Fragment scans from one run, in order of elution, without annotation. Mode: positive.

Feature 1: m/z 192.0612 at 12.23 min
```
128.0194;1.000
100.0247;0.430
86.9932;0.321
105.0036;0.297
151.0352;0.204
146.0297;0.156
68.9828;0.153
82.0142;0.120
110.0089;0.106
118.0352;0.098
68.9432;0.072
68.9527;0.048
123.0140;0.039
123.0404;0.039
```

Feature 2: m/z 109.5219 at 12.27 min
```
87.0045;1.000
77.9993;0.531
72.9377;0.190
74.9982;0.083
90.9481;0.072
71.9408;0.041
89.0087;0.038
65.9930;0.032
```

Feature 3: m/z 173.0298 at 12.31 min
```
122.0194;1.000
150.0142;0.823
99.0037;0.483
132.0036;0.188
173.0301;0.130
97.0080;0.122
78.9976;0.094
80.9932;0.093
60.9871;0.090
145.0352;0.086
90.9037;0.059
104.0090;0.051
```

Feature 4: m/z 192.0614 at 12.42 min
```
128.0194;1.000
100.0247;0.450
86.9932;0.347
105.0036;0.317
151.0352;0.224
68.9827;0.204
146.0297;0.161
82.0143;0.148
118.0351;0.114
110.0089;0.105
68.9433;0.068
123.0405;0.064
68.9527;0.055
```

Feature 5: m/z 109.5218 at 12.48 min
```
87.0045;1.000
77.9993;0.511
72.9377;0.171
74.9982;0.086
90.9481;0.080
89.0087;0.049
71.9408;0.045
```

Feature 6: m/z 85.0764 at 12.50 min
```
85.0765;1.000
57.0535;0.319
56.0500;0.101
52.9518;0.077
55.9198;0.077
```

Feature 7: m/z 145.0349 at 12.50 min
```
122.0194;1.000
62.9297;0.744
121.9663;0.708
97.0080;0.317
78.9976;0.172
145.0352;0.149
60.9871;0.108
93.0372;0.075
103.9558;0.060
120.0238;0.055
105.0702;0.043
75.0266;0.038
99.0037;0.034
130.0778;0.032
```

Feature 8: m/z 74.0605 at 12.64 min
```
74.0606;1.000
56.0501;0.184
57.0342;0.037
```

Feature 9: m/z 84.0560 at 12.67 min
```
56.0501;1.000
75.0834;0.045
57.9733;0.043
```

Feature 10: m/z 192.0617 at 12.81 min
```
128.0194;1.000
100.0247;0.392
86.9932;0.297
105.0036;0.295
151.0352;0.220
68.9828;0.207
82.0144;0.166
146.0297;0.159
118.0351;0.116
110.0089;0.097
68.9433;0.081
123.0405;0.063
68.9527;0.052
```

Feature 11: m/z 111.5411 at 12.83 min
```
89.0024;1.000
88.0048;0.254
56.9655;0.136
98.0077;0.127
100.0115;0.105
91.0064;0.085
97.0099;0.057
68.0122;0.050
75.9360;0.050
79.9973;0.047
79.0185;0.044
104.8993;0.042
59.9309;0.041
63.8990;0.041
77.0132;0.039
88.0237;0.038
```

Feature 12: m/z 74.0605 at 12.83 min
```
74.0606;1.000
56.0502;0.198
57.0341;0.040
65.9018;0.006
```

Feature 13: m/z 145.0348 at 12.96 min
```
62.9297;1.000
121.9663;0.916
122.0194;0.618
97.0080;0.214
78.9976;0.101
93.0370;0.094
60.9871;0.083
145.0350;0.078
103.9559;0.076
75.0266;0.070
99.0036;0.034
```

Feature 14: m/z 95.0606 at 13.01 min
```
72.0285;1.000
63.0232;0.219
```

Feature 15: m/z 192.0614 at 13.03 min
```
128.0194;1.000
100.0247;0.495
105.0036;0.374
86.9932;0.372
151.0352;0.239
68.9828;0.222
146.0297;0.165
82.0143;0.151
110.0089;0.130
118.0351;0.099
68.9433;0.093
123.0404;0.072
68.9527;0.043
123.9647;0.034
123.0141;0.031
```

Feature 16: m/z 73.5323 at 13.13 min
```
56.0502;1.000
68.5026;0.216
70.5759;0.190
52.7496;0.177
60.1927;0.173
56.0898;0.172
52.4802;0.160
```

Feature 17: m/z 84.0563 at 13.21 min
```
56.0502;1.000
57.0535;0.065
57.0342;0.044
```

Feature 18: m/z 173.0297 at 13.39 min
```
122.0194;1.000
150.0141;0.765
99.0037;0.478
132.0036;0.209
97.0080;0.158
173.0301;0.134
145.0352;0.111
90.9037;0.109
78.9975;0.079
149.9404;0.070
100.0247;0.050
80.9932;0.050
131.0855;0.039
60.9871;0.036
```

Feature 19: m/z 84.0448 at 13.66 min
```
84.0449;1.000
56.0501;0.195
57.0535;0.028
```

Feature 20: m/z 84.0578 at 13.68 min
```
56.0502;1.000
57.0535;0.179
71.8921;0.030
```

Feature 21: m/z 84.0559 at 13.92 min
```
56.0501;1.000
57.0535;0.184
57.0341;0.042
79.0742;0.035
```

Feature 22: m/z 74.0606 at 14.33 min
```
74.0607;1.000
56.0502;0.337
57.0341;0.017
```

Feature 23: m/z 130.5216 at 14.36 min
```
85.0074;1.000
67.9355;0.473
126.9722;0.361
108.0231;0.286
76.0022;0.121
87.0047;0.117
113.9638;0.097
128.9512;0.067
68.9433;0.060
82.0531;0.059
51.9407;0.049
72.0814;0.048
77.9994;0.046
97.0649;0.042
85.9460;0.033
```

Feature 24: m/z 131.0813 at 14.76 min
```
88.0047;1.000
115.9643;0.411
97.0099;0.215
111.0205;0.185
116.9721;0.105
78.9994;0.070
57.9355;0.031
```

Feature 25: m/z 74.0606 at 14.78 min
```
74.0606;1.000
56.0501;0.311
57.0341;0.021
```

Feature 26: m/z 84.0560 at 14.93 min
```
56.0502;1.000
57.0535;0.460
```

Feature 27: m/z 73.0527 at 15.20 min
```
73.0527;1.000
58.0294;0.919
56.0501;0.729
54.0517;0.115
60.5423;0.105
50.1381;0.104
70.2564;0.102
57.6734;0.101
58.0612;0.101
50.1116;0.100
70.9548;0.098
```

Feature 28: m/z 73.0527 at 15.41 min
```
73.0528;1.000
58.0294;0.968
56.0501;0.763
56.0583;0.122
52.5338;0.093
66.4335;0.085
60.6342;0.075
66.5130;0.074
```

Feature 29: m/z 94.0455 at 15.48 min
```
71.0297;1.000
62.0245;0.254
80.0349;0.034
```

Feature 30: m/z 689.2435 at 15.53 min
```
571.2185;1.000
629.2239;0.682
630.2267;0.494
413.1603;0.307
602.2371;0.283
399.1446;0.277
398.1370;0.270
412.1525;0.242
427.1762;0.229
397.1296;0.198
455.1711;0.184
384.1208;0.171
657.2188;0.143
411.1448;0.138
400.1495;0.127
483.1663;0.124
527.1562;0.113
383.1136;0.112
385.1263;0.091
428.1819;0.090
441.1555;0.086
456.1759;0.083
```

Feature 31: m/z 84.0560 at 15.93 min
```
57.0535;1.000
56.0501;0.952
```

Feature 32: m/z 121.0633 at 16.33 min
```
81.0453;1.000
121.0636;0.416
106.0402;0.045
54.0345;0.035
80.0374;0.034
```

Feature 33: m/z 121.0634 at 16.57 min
```
81.0453;1.000
121.0636;0.426
94.0655;0.047
106.0402;0.046
80.0501;0.037
80.0375;0.033
```

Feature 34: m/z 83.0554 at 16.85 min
```
57.0535;1.000
56.0501;0.811
```

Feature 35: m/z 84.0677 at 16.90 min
```
68.0501;1.000
58.0657;0.730
57.0454;0.140
74.9356;0.079
```

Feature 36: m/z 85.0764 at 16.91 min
```
85.0765;1.000
68.0501;0.162
58.0657;0.101
```

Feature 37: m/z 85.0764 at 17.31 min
```
85.0765;1.000
68.0500;0.230
58.0658;0.140
57.0455;0.035
56.0501;0.028
```

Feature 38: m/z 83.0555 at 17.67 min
```
57.0535;1.000
56.0501;0.679
```

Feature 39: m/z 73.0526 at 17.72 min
```
56.0501;1.000
58.0294;0.517
73.0528;0.373
55.0423;0.045
```

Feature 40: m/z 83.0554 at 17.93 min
```
57.0535;1.000
56.0502;0.639
```

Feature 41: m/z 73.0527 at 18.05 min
```
56.0502;1.000
58.0294;0.388
73.0528;0.274
58.0613;0.043
```

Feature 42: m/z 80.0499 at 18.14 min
```
80.0500;1.000
53.0393;0.104
53.0029;0.066
53.0223;0.054
53.0266;0.043
52.0189;0.038
54.0345;0.036
```

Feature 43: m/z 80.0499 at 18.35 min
```
80.0500;1.000
53.0028;0.111
53.0393;0.104
53.0266;0.066
53.0222;0.060
52.0188;0.059
54.0345;0.037
```

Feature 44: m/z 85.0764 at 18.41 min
```
85.0765;1.000
58.0658;0.181
68.0501;0.180
70.0411;0.020
```

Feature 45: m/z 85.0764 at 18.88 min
```
85.0765;1.000
68.0500;0.234
58.0658;0.103
56.0502;0.034
```

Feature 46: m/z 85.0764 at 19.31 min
```
85.0765;1.000
68.0501;0.263
58.0658;0.231
56.0502;0.029
77.1000;0.014
```

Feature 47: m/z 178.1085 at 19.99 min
```
178.1089;1.000
137.0822;0.763
136.0869;0.708
95.0608;0.506
110.0716;0.487
68.0501;0.307
96.0560;0.257
161.0821;0.253
54.0345;0.199
120.0558;0.169
109.0764;0.157
69.0453;0.154
81.0452;0.153
83.0609;0.151
108.0559;0.139
122.0714;0.139
135.0665;0.138
67.0297;0.124
136.0745;0.119
112.0872;0.116
111.0794;0.116
137.0903;0.115
```

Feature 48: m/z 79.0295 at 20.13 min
```
52.0189;1.000
79.0296;0.104
53.0028;0.035
```

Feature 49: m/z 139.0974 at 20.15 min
```
139.0977;1.000
122.0714;0.675
97.0764;0.411
70.0657;0.272
81.0453;0.266
56.0501;0.247
98.0716;0.216
96.0811;0.216
80.0500;0.167
95.0607;0.159
72.0813;0.150
122.0965;0.148
122.0793;0.145
112.0871;0.130
55.0549;0.130
111.0919;0.130
97.0638;0.129
54.0345;0.123
72.9377;0.116
98.0798;0.113
68.0501;0.112
96.0560;0.112
```

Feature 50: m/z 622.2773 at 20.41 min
```
563.2649;1.000
622.2777;0.715
475.2122;0.510
535.2338;0.429
447.1809;0.320
503.2076;0.298
461.1965;0.244
607.2545;0.207
476.2196;0.177
417.1701;0.175
477.2277;0.152
403.1548;0.139
547.2338;0.120
447.2167;0.116
431.1853;0.115
445.1654;0.115
389.1749;0.109
562.2556;0.105
593.2758;0.101
462.2042;0.094
375.1603;0.093
431.1499;0.090
```

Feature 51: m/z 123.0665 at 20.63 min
```
82.0531;1.000
123.0666;0.976
81.0453;0.422
54.0345;0.302
96.0560;0.220
82.0656;0.195
82.0486;0.156
82.0405;0.150
95.0607;0.141
55.0298;0.137
96.0641;0.126
68.0500;0.111
67.0297;0.111
80.0500;0.104
106.0654;0.088
108.0685;0.082
96.0812;0.079
69.0453;0.070
55.0378;0.067
83.0564;0.067
67.0423;0.056
70.0657;0.053
```

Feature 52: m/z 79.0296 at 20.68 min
```
52.0189;1.000
79.0296;0.119
66.0345;0.033
53.0029;0.032
```

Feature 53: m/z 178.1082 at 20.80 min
```
178.1088;1.000
136.0869;0.757
137.0821;0.692
95.0608;0.559
110.0716;0.498
68.0501;0.309
161.0821;0.256
54.0345;0.254
96.0560;0.248
83.0609;0.192
109.0763;0.174
69.0453;0.172
81.0452;0.166
122.0714;0.146
108.0559;0.135
135.0665;0.134
120.0557;0.132
112.0871;0.131
67.0296;0.116
137.0902;0.110
96.0641;0.110
136.0742;0.110
```

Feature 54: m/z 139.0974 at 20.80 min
```
139.0977;1.000
122.0714;0.614
97.0764;0.394
56.0501;0.323
81.0453;0.286
70.0657;0.253
66.0344;0.195
107.0607;0.195
97.0638;0.195
95.0608;0.186
80.0500;0.174
98.0716;0.173
112.0871;0.145
96.0811;0.141
72.0814;0.137
72.9377;0.136
122.0965;0.127
54.0345;0.126
55.0549;0.124
56.9429;0.124
96.0560;0.117
122.0795;0.114
```

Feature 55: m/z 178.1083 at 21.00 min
```
178.1088;1.000
136.0869;0.840
137.0822;0.735
95.0608;0.587
110.0716;0.534
54.0345;0.307
96.0560;0.299
68.0501;0.286
161.0821;0.267
83.0609;0.224
135.0665;0.213
81.0453;0.203
108.0559;0.201
109.0763;0.192
69.0453;0.174
136.0743;0.171
137.0903;0.164
67.0297;0.153
122.0714;0.153
55.0379;0.137
96.0641;0.125
120.0559;0.118
```

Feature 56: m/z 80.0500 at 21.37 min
```
80.0500;1.000
53.0267;0.137
53.0393;0.110
53.0222;0.090
52.0188;0.079
53.0029;0.075
54.0345;0.048
```

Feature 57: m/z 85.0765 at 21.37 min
```
85.0766;1.000
68.0501;0.302
58.0658;0.227
73.0919;0.017
```

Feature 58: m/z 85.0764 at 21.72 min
```
85.0766;1.000
68.0501;0.252
58.0658;0.197
56.0502;0.014
69.9485;0.011
```

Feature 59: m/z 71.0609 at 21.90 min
```
71.0610;1.000
54.0345;0.104
56.0501;0.030
69.0536;0.006
```

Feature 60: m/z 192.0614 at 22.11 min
```
128.0194;1.000
100.0247;0.354
86.9932;0.321
68.9828;0.293
68.9527;0.229
82.0143;0.227
110.0089;0.189
105.0036;0.188
151.0352;0.144
146.0297;0.112
118.0351;0.056
68.9433;0.055
118.9841;0.050
123.0404;0.035
```

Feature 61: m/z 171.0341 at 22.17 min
```
97.0080;1.000
78.9976;0.670
130.0080;0.561
148.0185;0.513
120.0238;0.378
60.9871;0.300
68.9527;0.104
102.0133;0.095
72.0450;0.069
88.9530;0.048
89.0714;0.041
171.0343;0.033
```

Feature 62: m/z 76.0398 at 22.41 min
```
76.0399;1.000
58.0294;0.274
58.0658;0.111
```

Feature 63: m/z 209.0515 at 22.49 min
```
145.0094;1.000
121.9936;0.901
84.9602;0.815
163.0199;0.394
140.0040;0.339
103.9832;0.210
168.0253;0.148
102.9706;0.141
85.9635;0.109
143.9967;0.078
203.9380;0.056
56.9654;0.054
125.9863;0.046
126.9987;0.042
186.0361;0.040
85.9728;0.039
175.9843;0.039
174.9850;0.031
```

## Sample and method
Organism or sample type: Arabidopsis thaliana
MS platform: Q Exactive
Material: leaves
Setting: far-red enriched light
Extract: methanol-water (1:1)
Method: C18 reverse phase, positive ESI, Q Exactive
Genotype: sulfotransferase 2a mutant
Treatment: wounding
Time: 3 h after wounding
Dataset: Athaliana WT mutant 0-6h positive mode
